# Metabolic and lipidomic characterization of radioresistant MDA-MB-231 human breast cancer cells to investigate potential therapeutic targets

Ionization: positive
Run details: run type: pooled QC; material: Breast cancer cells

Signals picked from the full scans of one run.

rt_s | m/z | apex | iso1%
89 | 815.6 | 2.2e4 | -
89 | 718.5 | 1.8e4 | -
89 | 808.6 | 2.2e4 | 62
89 | 1168.3 | 2.1e4 | 100
89 | 986.7 | 1.9e4 | 64
89 | 575.7 | 1.9e4 | -
89 | 1038.8 | 1.8e4 | -
89 | 522.6 | 1.7e4 | -
89 | 1010.0 | 3.5e4 | -
89 | 1036.1 | 2.5e4 | -
89 | 822.1 | 2.4e4 | -
89 | 522.1 | 2.1e4 | -
89 | 810.9 | 2.0e4 | -
89 | 575.6 | 1.8e4 | -
90 | 746.7 | 3.2e4 | -
90 | 1037.2 | 2.9e4 | -
90 | 480.7 | 2.7e4 | -
90 | 1035.9 | 2.4e4 | -
90 | 596.1 | 2.3e4 | -
90 | 521.9 | 2.2e4 | -
90 | 623.7 | 2.0e4 | -
90 | 1042.0 | 1.8e4 | 98
90 | 830.6 | 1.7e4 | -
90 | 795.9 | 1.7e4 | -
90 | 772.6 | 2.3e4 | -
90 | 744.4 | 2.2e4 | -
90 | 782.6 | 2.9e4 | -
90 | 821.2 | 2.6e4 | -
90 | 706.5 | 2.3e4 | -
90 | 834.1 | 1.9e4 | -
90 | 631.9 | 1.9e4 | -
90 | 670.7 | 1.8e4 | -
90 | 576.4 | 3.0e4 | -
90 | 686.2 | 2.5e4 | -
90 | 746.2 | 2.5e4 | -
90 | 835.4 | 2.2e4 | -
90 | 615.3 | 2.0e4 | -
90 | 823.9 | 1.9e4 | -
90 | 685.0 | 1.9e4 | -
90 | 616.9 | 1.7e4 | -
90 | 703.8 | 1.7e4 | -
90 | 585.1 | 1.7e4 | -
90 | 805.5 | 3.0e4 | -
90 | 895.6 | 2.5e4 | -
90 | 626.9 | 2.5e4 | -
90 | 897.1 | 2.3e4 | -
90 | 1027.9 | 2.3e4 | -
90 | 1038.1 | 2.2e4 | -
90 | 794.6 | 1.8e4 | -
90 | 825.7 | 1.8e4 | 71
90 | 613.5 | 1.8e4 | -
90 | 792.6 | 1.7e4 | -
90 | 785.5 | 3.5e4 | -
90 | 791.2 | 2.5e4 | -
90 | 775.0 | 2.3e4 | -
90 | 796.7 | 2.2e4 | -
90 | 1037.6 | 1.8e4 | -
90 | 718.3 | 2.6e4 | 65
90 | 815.2 | 2.5e4 | -
90 | 721.0 | 2.2e4 | -
90 | 1058.9 | 1.9e4 | -
90 | 628.3 | 1.7e4 | -
90 | 777.1 | 1.7e4 | -
90 | 1070.8 | 1.7e4 | -
91 | 895.9 | 3.4e4 | -
91 | 607.4 | 2.4e4 | -
91 | 810.5 | 2.4e4 | -
91 | 835.8 | 1.9e4 | -
91 | 749.6 | 1.9e4 | -
91 | 592.5 | 2.2e4 | -
91 | 986.1 | 2.1e4 | -
91 | 806.2 | 2.1e4 | 79
91 | 1043.8 | 1.7e4 | -
91 | 504.5 | 2.1e4 | -
91 | 576.1 | 2.1e4 | -
91 | 565.1 | 1.7e4 | -
91 | 1014.3 | 2.8e4 | -
91 | 608.5 | 2.1e4 | -
91 | 836.0 | 1.8e4 | 61
91 | 911.0 | 1.7e4 | -
91 | 615.8 | 1.7e4 | -
91 | 592.1 | 2.7e4 | -
91 | 626.1 | 2.3e4 | -
91 | 833.7 | 2.0e4 | -
91 | 904.3 | 1.8e4 | -
91 | 811.5 | 2.4e4 | -
91 | 687.6 | 2.3e4 | 67
91 | 616.2 | 1.8e4 | -
91 | 774.1 | 1.8e4 | -
91 | 845.3 | 1.7e4 | -
91 | 824.7 | 2.3e4 | -
91 | 1038.8 | 2.0e4 | -
91 | 642.1 | 1.8e4 | -
91 | 782.5 | 3.2e4 | 61
91 | 832.8 | 2.6e4 | -
92 | 703.4 | 2.9e4 | -
92 | 833.1 | 2.8e4 | -
92 | 523.0 | 2.2e4 | -
92 | 831.5 | 2.1e4 | -
92 | 823.6 | 2.0e4 | -
92 | 748.5 | 1.8e4 | -
92 | 825.2 | 1.7e4 | -
92 | 611.8 | 2.7e4 | -
92 | 776.2 | 2.2e4 | 70
92 | 824.1 | 2.0e4 | -
92 | 706.6 | 2.6e4 | 61
92 | 776.3 | 2.4e4 | 65
92 | 805.4 | 2.4e4 | -
92 | 791.4 | 2.1e4 | -
92 | 1169.2 | 2.1e4 | 73
92 | 676.2 | 2.1e4 | -
92 | 522.3 | 1.8e4 | -
92 | 762.5 | 3.4e4 | -
92 | 627.4 | 2.2e4 | -
92 | 766.5 | 1.8e4 | -
92 | 679.7 | 1.8e4 | -
92 | 1039.9 | 1.8e4 | -
92 | 774.6 | 2.8e4 | -
92 | 628.1 | 2.6e4 | -
92 | 1031.2 | 2.5e4 | -
92 | 627.7 | 2.5e4 | -
92 | 703.4 | 2.1e4 | -
92 | 642.2 | 2.1e4 | -
92 | 768.7 | 2.1e4 | -
92 | 744.5 | 2.1e4 | -
92 | 1056.7 | 2.0e4 | -
92 | 817.7 | 3.2e4 | -
92 | 734.6 | 2.9e4 | -
92 | 816.0 | 2.7e4 | -
92 | 595.7 | 2.6e4 | -
92 | 794.6 | 2.4e4 | -
92 | 782.7 | 2.4e4 | -
92 | 718.4 | 2.4e4 | -
92 | 615.0 | 2.3e4 | -
92 | 1044.0 | 2.3e4 | -
92 | 671.5 | 2.1e4 | -
92 | 680.1 | 2.1e4 | -
92 | 1072.3 | 2.1e4 | -
92 | 747.5 | 1.9e4 | -
92 | 836.6 | 1.9e4 | 67
92 | 848.3 | 1.7e4 | -
92 | 732.2 | 3.0e4 | -
92 | 985.2 | 2.8e4 | -
92 | 812.4 | 1.9e4 | -
92 | 794.4 | 1.9e4 | -
92 | 773.7 | 1.7e4 | -
92 | 817.1 | 3.3e4 | -
92 | 733.6 | 3.3e4 | -
92 | 1036.2 | 3.1e4 | 68
92 | 816.8 | 3.0e4 | -
92 | 790.3 | 2.7e4 | -
92 | 579.8 | 2.4e4 | 60
92 | 626.8 | 2.2e4 | -
92 | 754.7 | 1.8e4 | -
92 | 1033.6 | 1.8e4 | -
92 | 826.0 | 1.8e4 | -
93 | 785.0 | 3.5e4 | -
93 | 532.2 | 3.4e4 | -
93 | 809.0 | 2.3e4 | -
93 | 797.8 | 2.1e4 | -
93 | 1041.2 | 2.0e4 | -
93 | 687.1 | 2.0e4 | -
93 | 833.6 | 2.0e4 | -
93 | 1042.8 | 1.7e4 | -
93 | 758.8 | 3.6e4 | -
93 | 721.4 | 3.0e4 | -
93 | 772.4 | 1.9e4 | -
93 | 675.9 | 1.8e4 | -
93 | 579.0 | 3.1e4 | -
93 | 685.1 | 3.0e4 | 63
93 | 834.5 | 2.7e4 | -
93 | 522.3 | 2.0e4 | -
93 | 730.6 | 1.8e4 | -
93 | 1062.6 | 1.7e4 | -
93 | 585.1 | 1.7e4 | -
93 | 758.1 | 3.0e4 | -
93 | 564.2 | 2.7e4 | -
93 | 895.4 | 2.7e4 | -
93 | 720.0 | 2.7e4 | -
93 | 575.8 | 1.8e4 | -
93 | 598.9 | 1.7e4 | -
93 | 590.5 | 1.7e4 | -
93 | 826.4 | 1.7e4 | -
93 | 1168.3 | 2.8e4 | -
93 | 1033.0 | 2.1e4 | -
93 | 813.5 | 2.1e4 | -
93 | 590.8 | 2.0e4 | -
93 | 606.7 | 2.0e4 | -
93 | 1033.2 | 1.7e4 | -
93 | 718.7 | 3.0e4 | -
93 | 821.0 | 2.7e4 | -
93 | 706.5 | 2.3e4 | -
93 | 1037.4 | 2.2e4 | 64
93 | 1042.6 | 2.1e4 | -
93 | 840.7 | 1.9e4 | 71
93 | 639.9 | 1.8e4 | -
93 | 984.7 | 2.1e4 | -
93 | 722.4 | 1.7e4 | -
93 | 1156.4 | 1.7e4 | -
94 | 895.3 | 3.3e4 | -
94 | 625.4 | 2.2e4 | -
94 | 579.9 | 2.2e4 | -
94 | 624.8 | 2.2e4 | -
94 | 777.0 | 1.9e4 | -
94 | 1035.7 | 1.8e4 | -
94 | 945.0 | 1.8e4 | -
94 | 595.4 | 2.4e4 | -
94 | 796.3 | 2.4e4 | -
94 | 798.8 | 2.3e4 | -
94 | 677.0 | 2.2e4 | -
94 | 780.5 | 2.2e4 | -
94 | 504.7 | 2.1e4 | -
94 | 823.3 | 2.1e4 | -
94 | 831.9 | 2.1e4 | -
94 | 835.1 | 2.0e4 | -
94 | 835.9 | 1.7e4 | -
94 | 817.2 | 3.4e4 | -
94 | 625.0 | 2.4e4 | -
94 | 773.1 | 1.9e4 | -
94 | 835.5 | 1.8e4 | -
94 | 895.6 | 2.8e4 | -
94 | 897.0 | 2.3e4 | -
94 | 812.5 | 2.2e4 | 82
94 | 834.2 | 2.0e4 | -
94 | 809.6 | 1.7e4 | -
94 | 608.8 | 3.5e4 | -
94 | 768.4 | 3.1e4 | 48
94 | 1008.9 | 2.9e4 | -
94 | 1014.8 | 2.5e4 | -
94 | 533.2 | 1.9e4 | -
94 | 770.5 | 1.9e4 | 69
94 | 782.7 | 3.6e4 | -
94 | 758.2 | 3.5e4 | -
94 | 785.1 | 2.7e4 | -
94 | 792.4 | 2.2e4 | -
94 | 626.9 | 2.2e4 | -
94 | 747.1 | 2.0e4 | 64
94 | 600.0 | 1.8e4 | -
94 | 844.2 | 1.8e4 | -
94 | 790.8 | 1.7e4 | -
94 | 504.5 | 3.0e4 | -
94 | 896.7 | 2.5e4 | -
94 | 480.6 | 1.8e4 | -
94 | 607.0 | 1.7e4 | -
94 | 1168.4 | 2.4e4 | 63
94 | 744.6 | 2.0e4 | -
94 | 799.1 | 2.0e4 | -
94 | 793.3 | 2.0e4 | -
95 | 805.1 | 3.1e4 | -
95 | 798.4 | 2.6e4 | -
95 | 744.5 | 2.2e4 | -
95 | 774.3 | 2.2e4 | -
95 | 625.7 | 1.9e4 | -
95 | 607.5 | 2.5e4 | -
95 | 796.4 | 2.3e4 | -
95 | 806.4 | 2.3e4 | -
95 | 640.9 | 2.2e4 | -
95 | 685.1 | 2.1e4 | -
95 | 735.7 | 1.8e4 | -
95 | 523.0 | 1.8e4 | -
95 | 670.1 | 1.7e4 | -
95 | 784.6 | 3.6e4 | -
95 | 811.7 | 2.7e4 | -
95 | 562.7 | 2.4e4 | -
95 | 687.7 | 2.3e4 | -
95 | 797.4 | 2.1e4 | -
95 | 537.0 | 2.1e4 | -
95 | 641.0 | 1.9e4 | -
95 | 619.2 | 1.8e4 | -
95 | 833.3 | 1.8e4 | -
95 | 836.7 | 1.7e4 | -
95 | 784.9 | 3.5e4 | -
95 | 733.2 | 2.3e4 | -
95 | 622.7 | 2.1e4 | -
95 | 707.6 | 2.1e4 | -
95 | 780.1 | 2.0e4 | -
95 | 616.0 | 2.0e4 | -
95 | 850.4 | 1.9e4 | -
95 | 842.5 | 1.9e4 | -
95 | 1015.5 | 1.8e4 | -
95 | 785.6 | 3.4e4 | -
95 | 508.8 | 2.9e4 | -
95 | 721.4 | 2.9e4 | -
95 | 564.1 | 2.6e4 | -
95 | 704.5 | 2.3e4 | -
95 | 814.5 | 2.3e4 | -
95 | 617.0 | 2.3e4 | -
95 | 1039.4 | 2.2e4 | -
95 | 986.5 | 2.0e4 | -
95 | 1042.9 | 1.9e4 | -
95 | 944.1 | 1.8e4 | -
95 | 1042.2 | 2.6e4 | -
95 | 684.0 | 2.5e4 | -
95 | 1168.6 | 2.3e4 | -
95 | 1009.8 | 2.1e4 | -
95 | 613.7 | 2.0e4 | -
95 | 1071.8 | 1.9e4 | 75
95 | 763.4 | 1.8e4 | -
95 | 592.8 | 3.5e4 | -
95 | 894.8 | 2.3e4 | -
95 | 748.5 | 2.1e4 | -
95 | 1034.0 | 1.9e4 | -
95 | 825.4 | 1.9e4 | -
95 | 832.8 | 2.8e4 | -
95 | 822.9 | 2.8e4 | -
95 | 815.2 | 2.2e4 | -
95 | 808.7 | 2.0e4 | -
95 | 686.0 | 2.0e4 | -
95 | 598.2 | 2.0e4 | -
95 | 591.2 | 1.9e4 | -
95 | 826.2 | 1.9e4 | -
95 | 484.9 | 1.8e4 | -
95 | 623.1 | 1.8e4 | -
95 | 623.8 | 1.8e4 | -
96 | 1013.8 | 3.4e4 | -
96 | 508.6 | 3.1e4 | -
96 | 1169.3 | 2.2e4 | 81
96 | 1072.6 | 1.7e4 | -
96 | 562.9 | 3.2e4 | -
96 | 625.0 | 2.5e4 | -
96 | 796.7 | 2.3e4 | -
96 | 633.1 | 1.8e4 | -
96 | 784.6 | 3.2e4 | -
96 | 735.5 | 2.1e4 | -
96 | 642.4 | 1.8e4 | -
96 | 769.4 | 1.8e4 | 58
96 | 835.5 | 1.8e4 | -
96 | 763.8 | 1.7e4 | -
96 | 747.6 | 2.0e4 | -
96 | 607.2 | 2.1e4 | -
96 | 631.1 | 2.0e4 | -
96 | 585.2 | 2.0e4 | -
96 | 1007.7 | 1.9e4 | -
96 | 537.2 | 1.9e4 | -
96 | 626.2 | 1.8e4 | -
96 | 536.9 | 1.7e4 | -
96 | 579.1 | 3.0e4 | -
96 | 564.4 | 2.7e4 | -
96 | 703.5 | 2.4e4 | -
96 | 805.6 | 1.9e4 | -
96 | 680.0 | 1.9e4 | -
96 | 817.4 | 3.0e4 | -
96 | 789.8 | 2.8e4 | -
96 | 1072.0 | 1.9e4 | -
96 | 671.2 | 1.9e4 | -
96 | 813.3 | 1.8e4 | -
96 | 577.8 | 2.8e4 | -
96 | 704.5 | 2.3e4 | -
96 | 590.9 | 2.3e4 | -
96 | 824.3 | 2.0e4 | -
96 | 684.2 | 2.0e4 | -
96 | 1169.3 | 1.9e4 | -
97 | 808.6 | 3.1e4 | 49
97 | 656.9 | 2.2e4 | -
97 | 1037.6 | 2.0e4 | -
97 | 1155.1 | 3.5e4 | -
97 | 794.5 | 2.3e4 | -
97 | 562.5 | 1.8e4 | -
97 | 508.7 | 3.0e4 | -
97 | 685.2 | 3.0e4 | -
97 | 985.3 | 2.7e4 | -
97 | 522.1 | 2.6e4 | -
97 | 793.0 | 1.9e4 | -
97 | 766.4 | 1.9e4 | -
97 | 591.9 | 1.9e4 | -
97 | 1044.6 | 1.8e4 | -
97 | 594.3 | 3.3e4 | -
97 | 895.4 | 2.7e4 | -
97 | 1041.9 | 2.0e4 | 82
97 | 772.6 | 1.9e4 | -
97 | 639.4 | 1.8e4 | -
97 | 580.9 | 1.8e4 | -
97 | 593.8 | 1.8e4 | -
97 | 707.4 | 1.8e4 | -
97 | 822.2 | 2.7e4 | -
97 | 806.0 | 2.1e4 | -
97 | 945.1 | 2.1e4 | -
97 | 1038.8 | 1.8e4 | -
97 | 811.9 | 1.7e4 | -
97 | 1037.7 | 1.7e4 | -
97 | 703.5 | 2.5e4 | -
97 | 792.3 | 2.3e4 | -
97 | 784.2 | 2.3e4 | -
97 | 631.0 | 2.0e4 | -
97 | 1036.4 | 1.9e4 | -
97 | 565.2 | 1.8e4 | -
97 | 782.5 | 2.3e4 | -
97 | 577.5 | 2.3e4 | -
97 | 623.5 | 1.7e4 | -
97 | 579.2 | 3.0e4 | 49
97 | 774.7 | 2.3e4 | -
97 | 777.3 | 2.2e4 | -
97 | 688.2 | 1.9e4 | -
98 | 706.5 | 2.3e4 | -
98 | 596.1 | 2.2e4 | -
98 | 1129.6 | 1.9e4 | -
98 | 780.6 | 1.9e4 | -
98 | 730.4 | 1.9e4 | -
98 | 1027.2 | 1.8e4 | -
98 | 521.2 | 1.8e4 | -
